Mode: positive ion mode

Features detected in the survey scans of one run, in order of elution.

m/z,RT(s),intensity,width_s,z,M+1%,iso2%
159.967,608,1.4e1,4,-,-,-
282.911,608,6.0e0,5,-,-,-
241.887,608,1.9e1,3,-,-,-
381.266,608,1.6e1,3,-,-,-
182.194,608,8.1e0,2,-,-,-
368.150,608,8.1e0,4,-,-,-
135.121,609,1.6e1,7,-,-,-
415.219,609,1.8e1,9,-,-,-
354.272,610,1.8e1,4,-,-,-
346.298,610,3.7e1,12,1,27,-
699.359,611,2.8e1,5,-,-,-
360.306,611,1.7e1,2,-,-,-
111.982,611,1.4e1,3,-,-,-
126.963,611,5.1e0,8,-,-,-
139.991,612,3.2e1,12,-,-,-
497.318,612,2.9e1,13,-,-,-
460.262,612,9.1e0,5,-,-,-
303.887,612,6.1e0,3,-,-,-
731.298,613,1.9e1,10,-,-,-
128.953,613,3.2e1,8,-,-,-
100.511,613,2.8e1,7,-,-,-
209.200,613,5.1e0,5,-,-,-
201.014,614,2.4e1,7,-,-,-
112.964,614,1.6e1,5,-,-,-
700.344,614,8.5e0,4,-,-,-
151.098,614,7.1e0,7,-,-,-
140.993,614,7.8e0,4,-,-,-
114.969,614,6.2e0,3,-,-,-
158.005,615,1.0e1,6,-,-,-
367.145,615,2.1e1,4,-,-,-
695.399,615,1.4e1,4,-,-,-
165.988,616,8.5e0,5,-,-,-
143.966,617,1.6e1,4,-,-,-
700.362,617,1.2e1,5,-,-,-
114.987,617,5.4e0,4,-,-,-
100.013,617,1.5e1,6,-,-,-
660.360,617,1.0e1,7,-,-,-
101.074,618,1.1e1,4,-,-,-
101.510,618,6.1e0,6,-,-,-
404.333,618,1.4e1,11,-,-,-
570.235,618,6.1e0,3,-,-,-
346.302,619,2.9e1,4,-,-,-
360.311,619,1.3e1,9,-,-,-
354.273,620,1.6e1,4,-,-,-
145.944,620,1.4e1,3,-,-,-
185.987,620,1.2e1,5,-,-,-
139.992,621,3.4e1,14,-,-,-
659.373,621,2.1e1,4,-,-,-
111.986,621,1.7e1,5,-,-,-
191.183,621,1.6e1,4,-,-,-
135.120,621,1.4e1,8,-,-,-
213.155,621,7.1e0,5,-,-,-
110.518,621,6.1e0,3,-,-,-
520.275,622,3.2e1,4,-,-,-
186.962,622,2.6e1,4,-,-,-
115.964,622,2.0e1,4,-,-,-
102.096,622,1.9e1,11,-,-,-
128.957,623,3.6e1,11,-,-,-
201.010,623,2.2e1,11,-,-,-
182.986,624,3.3e1,22,-,-,-
381.273,624,2.4e1,4,-,-,-
117.961,624,9.1e0,5,-,-,-
154.998,624,3.8e1,16,-,-,-
100.508,624,2.0e1,4,-,-,-
151.101,624,5.1e0,3,-,-,-
651.243,625,5.1e0,5,-,-,-
112.519,625,1.9e1,12,-,-,-
159.964,625,8.4e0,8,-,-,-
135.125,625,7.1e0,3,-,-,-
659.370,626,3.2e1,5,-,-,-
101.072,626,1.3e1,5,-,-,-
695.401,626,2.8e1,8,-,-,-
130.967,626,2.0e1,7,-,-,-
367.644,627,1.4e1,4,-,-,-
368.149,627,2.2e1,8,-,-,-
142.969,627,1.6e1,4,-,-,-
336.264,627,9.1e0,7,-,-,-
497.311,628,3.4e1,7,-,-,-
261.226,628,2.9e1,4,-,-,-
112.960,628,1.5e1,5,-,-,-
571.258,628,1.0e1,4,-,-,-
102.033,629,7.1e0,3,-,-,-
569.245,629,1.2e1,4,-,-,-
335.264,630,4.1e1,8,-,-,-
700.357,630,2.9e1,3,-,-,-
113.016,630,1.4e1,8,-,-,-
101.012,630,7.0e0,3,-,-,-
615.307,630,7.1e0,2,-,-,-
130.016,630,6.1e0,6,-,-,-
367.150,631,3.8e1,7,-,-,-
390.329,631,2.5e1,4,-,-,-
515.315,631,1.9e1,4,-,-,-
731.302,631,3.4e1,6,-,-,-
143.963,631,2.4e1,21,-,-,-
169.981,631,1.0e1,7,-,-,-
617.251,632,6.1e0,6,-,-,-
126.962,632,6.1e0,5,-,-,-
335.256,633,2.6e1,6,-,-,-
117.961,633,8.1e0,6,-,-,-
115.969,633,2.2e1,11,-,-,-
111.520,633,1.8e1,5,-,-,-
114.975,634,8.1e0,8,-,-,-
125.972,634,6.1e0,5,-,-,-
128.957,635,3.0e1,4,-,-,-
184.989,635,2.1e1,5,-,-,-
112.522,635,1.1e1,10,-,-,-
477.290,636,4.0e1,4,-,-,-
492.270,636,1.9e1,6,-,-,-
618.248,636,9.0e0,3,-,-,-
144.996,636,8.1e0,5,-,-,-
492.280,637,2.0e1,6,-,-,-
368.155,637,1.2e1,7,-,-,-
432.240,637,6.1e0,3,-,-,-
101.075,638,9.1e0,9,-,-,-
156.975,638,8.1e0,5,-,-,-
100.011,638,8.1e0,6,-,-,-
130.972,638,2.6e1,18,-,-,-
111.523,638,2.3e1,35,-,-,-
114.971,638,6.1e0,5,-,-,-
126.970,638,5.1e0,3,-,-,-
700.362,639,1.9e1,11,-,-,-
144.986,639,7.1e0,10,-,-,-
184.987,640,2.0e1,5,-,-,-
492.284,641,1.4e1,6,-,-,-
468.335,641,9.1e0,5,-,-,-
115.968,641,2.1e1,11,-,-,-
185.992,641,1.3e1,4,-,-,-
730.291,642,4.1e1,7,-,-,-
694.393,642,3.9e1,6,-,-,-
145.968,642,1.1e1,5,-,-,-
102.130,642,5.9e0,5,-,-,-
101.508,643,8.1e0,4,-,-,-
128.955,643,3.4e1,28,-,-,-
695.393,645,1.6e1,4,-,-,-
140.969,645,1.1e1,8,-,-,-
169.984,645,8.1e0,4,-,-,-
733.292,645,6.1e0,3,-,-,-
452.243,645,6.5e0,4,-,-,-
137.987,645,6.1e0,5,-,-,-
731.279,646,2.4e1,4,-,-,-
112.522,646,1.0e1,3,-,-,-
156.990,646,9.1e0,5,-,-,-
694.400,647,3.3e1,3,-,-,-
700.379,647,1.9e1,4,-,-,-
412.213,647,1.2e1,4,-,-,-
595.294,647,1.1e1,6,-,-,-
114.970,647,7.1e0,9,-,-,-
367.146,647,2.4e1,7,-,-,-
102.094,647,1.7e1,5,-,-,-
153.983,647,5.1e0,5,-,-,-
183.988,648,7.1e0,4,-,-,-
100.510,649,3.1e1,34,-,-,-
130.973,649,2.7e1,11,-,-,-
258.894,649,8.1e0,5,-,-,-
130.012,649,6.1e0,5,-,-,-
278.228,649,3.1e1,4,-,-,-
111.521,649,2.3e1,13,-,-,-
184.993,649,2.3e1,5,-,-,-
113.019,650,1.8e1,4,-,-,-
154.998,651,3.3e1,7,-,-,-
184.986,652,2.1e1,8,-,-,-
282.918,652,6.1e0,4,-,-,-
115.970,653,2.4e1,7,-,-,-
143.962,653,2.1e1,6,-,-,-
117.965,653,1.2e1,3,-,-,-
163.995,653,1.0e1,4,-,-,-
112.961,653,8.9e0,3,-,-,-
187.978,653,5.1e0,4,-,-,-
139.989,653,3.3e1,6,-,-,-
186.957,653,1.9e1,4,-,-,-
112.521,653,1.5e1,6,-,-,-
100.011,654,1.1e1,9,-,-,-
102.091,656,1.7e1,19,-,-,-
140.995,656,1.5e1,6,-,-,-
520.265,657,1.6e1,5,-,-,-
158.002,657,1.1e1,3,-,-,-
243.884,657,8.1e0,10,-,-,-
144.983,658,6.3e0,5,-,-,-
505.262,658,2.4e1,4,-,-,-
115.966,660,2.2e1,9,-,-,-
241.893,660,1.8e1,8,-,-,-
243.884,660,8.1e0,10,-,-,-
140.994,661,1.2e1,4,-,-,-
121.119,661,6.1e0,3,-,-,-
186.964,662,2.3e1,7,-,-,-
100.014,662,1.4e1,5,-,-,-
101.013,664,7.9e0,4,-,-,-
111.983,665,1.8e1,6,-,-,-
158.966,666,4.7e1,37,1,15,-
102.095,667,1.8e1,12,-,-,-
633.210,667,1.8e1,10,-,-,-
101.075,667,1.2e1,9,-,-,-
201.013,667,2.6e1,11,-,-,-
184.986,667,2.1e1,4,-,-,-
185.986,668,1.0e1,8,-,-,-
153.988,668,5.1e0,5,-,-,-
112.959,669,1.1e1,5,-,-,-
632.197,669,1.0e1,4,-,-,-
158.001,669,9.3e0,7,-,-,-
143.963,670,2.4e1,7,-,-,-
113.018,670,2.1e1,3,-,-,-
140.956,670,8.3e0,5,-,-,-
117.959,670,7.2e0,5,-,-,-
580.294,670,1.7e1,4,-,-,-
637.191,670,1.1e1,3,-,-,-
144.995,670,5.1e0,6,-,-,-
101.010,671,6.1e0,5,-,-,-
110.520,671,6.1e0,5,-,-,-
112.524,672,1.6e1,10,-,-,-
142.963,672,8.2e0,7,-,-,-
100.010,673,1.0e1,5,-,-,-
110.021,673,4.6e1,84,-,-,-
277.212,673,1.7e1,4,-,-,-
113.015,673,1.6e1,7,-,-,-
139.992,675,4.2e1,13,-,-,-
128.958,675,2.8e1,3,-,-,-
469.131,675,1.1e1,4,-,-,-
505.259,676,4.6e1,8,-,-,-
184.990,676,2.7e1,10,-,-,-
527.232,676,2.0e1,4,-,-,-
153.982,676,8.3e0,5,-,-,-
102.129,676,6.1e0,8,-,-,-
102.095,677,1.5e1,7,-,-,-
529.247,677,9.1e0,4,-,-,-
291.190,677,1.0e1,5,-,-,-
153.989,677,7.1e0,5,-,-,-
622.263,678,6.1e0,3,-,-,-
111.985,679,1.5e1,4,-,-,-
229.051,679,1.0e1,6,-,-,-
139.988,679,3.2e1,5,-,-,-
241.890,680,2.0e1,7,-,-,-
117.965,680,1.1e1,6,-,-,-
102.091,681,1.4e1,5,-,-,-
110.524,681,8.1e0,4,-,-,-
143.961,681,2.3e1,7,-,-,-
130.975,681,2.3e1,3,-,-,-
101.510,681,7.2e0,2,-,-,-
115.968,682,2.2e1,25,-,-,-
100.015,682,1.4e1,9,-,-,-
259.218,682,1.2e1,4,-,-,-
596.312,682,1.4e1,5,-,-,-
240.110,682,9.1e0,6,-,-,-
138.974,682,6.1e0,4,-,-,-
184.989,683,3.4e1,15,-,-,-
139.990,683,3.8e1,7,-,-,-
155.000,683,2.8e1,6,-,-,-
149.951,683,6.1e0,4,-,-,-
313.903,684,8.1e0,6,-,-,-
635.207,685,2.2e1,10,-,-,-
287.136,685,7.1e0,7,-,-,-
102.093,686,1.2e1,4,-,-,-
112.962,686,1.1e1,6,-,-,-
130.971,686,2.1e1,4,-,-,-
489.260,686,1.1e1,5,-,-,-
143.963,687,2.5e1,8,-,-,-
112.519,687,1.3e1,7,-,-,-
354.277,688,4.1e1,4,-,-,-
111.985,688,1.6e1,9,-,-,-
102.097,689,9.1e0,3,-,-,-
537.310,690,4.8e1,4,-,-,-
154.997,690,3.4e1,5,-,-,-
597.301,690,1.8e1,7,-,-,-
354.282,690,3.2e1,6,-,-,-
229.051,690,6.1e0,5,-,-,-
182.981,691,3.2e1,7,-,-,-
165.995,692,9.8e0,3,-,-,-
581.299,692,8.1e0,6,-,-,-
488.242,692,1.9e1,3,-,-,-
507.287,692,1.6e1,5,-,-,-
223.989,692,1.0e1,7,-,-,-
242.899,692,7.1e0,4,-,-,-
130.015,692,5.1e0,5,-,-,-
469.244,693,3.8e1,4,-,-,-
140.966,693,1.0e1,3,-,-,-
169.981,693,7.1e0,4,-,-,-
337.279,694,2.7e1,5,-,-,-
243.891,694,1.4e1,5,-,-,-
533.348,694,1.1e1,4,-,-,-
113.016,694,1.7e1,5,-,-,-
158.009,694,8.9e0,5,-,-,-
110.521,694,6.9e0,7,-,-,-
333.247,695,4.1e1,6,-,-,-
201.013,696,1.7e1,3,-,-,-
112.958,696,6.1e0,3,-,-,-
101.511,696,1.0e1,4,-,-,-
117.967,696,1.0e1,11,-,-,-
537.302,697,3.4e1,7,-,-,-
102.095,697,1.2e1,9,-,-,-
158.963,698,3.4e1,5,-,-,-
182.995,698,2.9e1,5,-,-,-
154.996,699,1.9e1,5,-,-,-
165.990,699,1.6e1,4,-,-,-
279.239,700,3.4e1,4,-,-,-
142.987,700,1.1e1,5,-,-,-
115.967,700,2.4e1,6,-,-,-
313.904,700,6.1e0,4,-,-,-
159.966,701,1.0e1,6,-,-,-
489.275,702,3.2e1,4,-,-,-
128.957,702,2.1e1,9,-,-,-
100.015,702,1.3e1,5,-,-,-
412.209,702,1.1e1,4,-,-,-
579.288,703,3.9e1,6,-,-,-
130.970,703,1.5e1,7,-,-,-
633.188,703,7.1e0,7,-,-,-
537.313,703,2.4e1,5,-,-,-
508.272,703,6.1e0,2,-,-,-
507.261,704,1.5e1,5,-,-,-
201.014,704,1.5e1,7,-,-,-
597.317,704,1.3e1,4,-,-,-
454.298,704,1.0e1,4,-,-,-
354.276,705,1.9e1,6,-,-,-
337.276,705,2.2e1,9,-,-,-
112.518,705,1.9e1,3,-,-,-
143.962,706,3.1e1,12,-,-,-
144.980,706,1.0e1,6,-,-,-
496.352,706,3.5e1,5,-,-,-
101.073,707,1.4e1,5,-,-,-
243.205,707,6.1e0,4,-,-,-
335.261,707,2.8e1,2,-,-,-
117.956,707,8.1e0,4,-,-,-
182.980,708,3.5e1,4,-,-,-
522.295,708,2.7e1,4,-,-,-
102.093,708,1.1e1,3,-,-,-
163.993,708,6.1e0,6,-,-,-
114.971,708,5.1e0,5,-,-,-
125.970,708,9.3e0,5,-,-,-
114.019,708,7.1e0,6,-,-,-
100.511,709,4.3e1,33,-,-,-
158.008,709,7.1e0,5,-,-,-
171.995,709,6.1e0,3,-,-,-
140.997,710,2.2e1,10,-,-,-
185.996,710,9.0e0,6,-,-,-
497.340,710,8.1e0,5,-,-,-
101.508,710,1.0e1,3,-,-,-
100.957,710,8.1e0,5,-,-,-
126.965,710,5.1e0,4,-,-,-
137.970,711,1.6e1,8,-,-,-
144.991,711,1.0e1,5,-,-,-
100.014,712,1.1e1,13,-,-,-
110.522,712,7.1e0,3,-,-,-
143.965,712,2.7e1,4,-,-,-
522.280,712,2.3e1,5,-,-,-
195.997,712,6.1e0,3,-,-,-
101.011,712,6.1e0,6,-,-,-
279.240,713,2.1e1,3,-,-,-
111.980,713,1.1e1,4,-,-,-
280.240,713,9.5e0,3,-,-,-
241.891,714,1.9e1,5,-,-,-
349.301,714,9.1e0,3,-,-,-
169.984,714,8.1e0,3,-,-,-
243.893,714,1.3e1,5,-,-,-
445.325,715,3.9e1,3,-,-,-
182.976,715,3.6e1,3,-,-,-
138.985,715,1.4e1,7,-,-,-
114.021,715,5.6e0,5,-,-,-
100.012,715,1.5e1,5,-,-,-
572.450,715,1.2e1,3,-,-,-
101.068,715,7.1e0,3,-,-,-
111.525,716,3.2e1,6,-,-,-
115.967,716,3.0e1,2,-,-,-
291.256,716,2.5e1,14,-,-,-
454.378,716,2.3e1,3,-,-,-
381.347,716,8.0e0,4,-,-,-
153.954,716,6.7e0,5,-,-,-
459.324,717,1.4e1,3,-,-,-
110.020,717,3.8e1,67,-,-,-
143.964,717,3.4e1,5,-,-,-
579.292,717,3.0e1,7,-,-,-
402.302,717,2.6e1,5,-,-,-
113.018,717,2.1e1,11,-,-,-
423.333,718,2.9e1,10,-,-,-
117.968,718,1.0e1,5,-,-,-
380.343,718,4.1e1,5,-,-,-
528.411,718,3.2e1,10,-,-,-
140.994,718,2.6e1,4,-,-,-
496.340,718,2.2e1,2,-,-,-
485.395,718,1.5e1,4,-,-,-
410.354,719,4.5e1,8,-,-,-
182.967,719,3.3e1,3,-,-,-
498.399,719,2.5e1,4,-,-,-
144.990,719,1.0e1,8,-,-,-
459.337,719,1.5e1,4,-,-,-
352.316,719,1.4e1,7,-,-,-
201.011,719,1.1e1,3,-,-,-
242.889,720,7.1e0,4,-,-,-
354.941,720,6.1e0,5,-,-,-
380.335,720,4.5e1,15,-,-,-
446.317,720,1.8e1,6,-,-,-
468.389,720,1.7e1,3,-,-,-
156.992,720,9.2e0,5,-,-,-
137.970,721,1.7e1,4,-,-,-
416.307,721,1.1e1,7,-,-,-
153.957,721,8.1e0,4,-,-,-
101.513,721,7.1e0,6,-,-,-
140.955,722,1.1e1,8,-,-,-
178.987,722,7.1e0,4,-,-,-
277.185,722,1.9e1,4,-,-,-
241.887,722,1.7e1,3,-,-,-
393.314,722,1.5e1,6,-,-,-
577.403,722,6.1e0,5,-,-,-
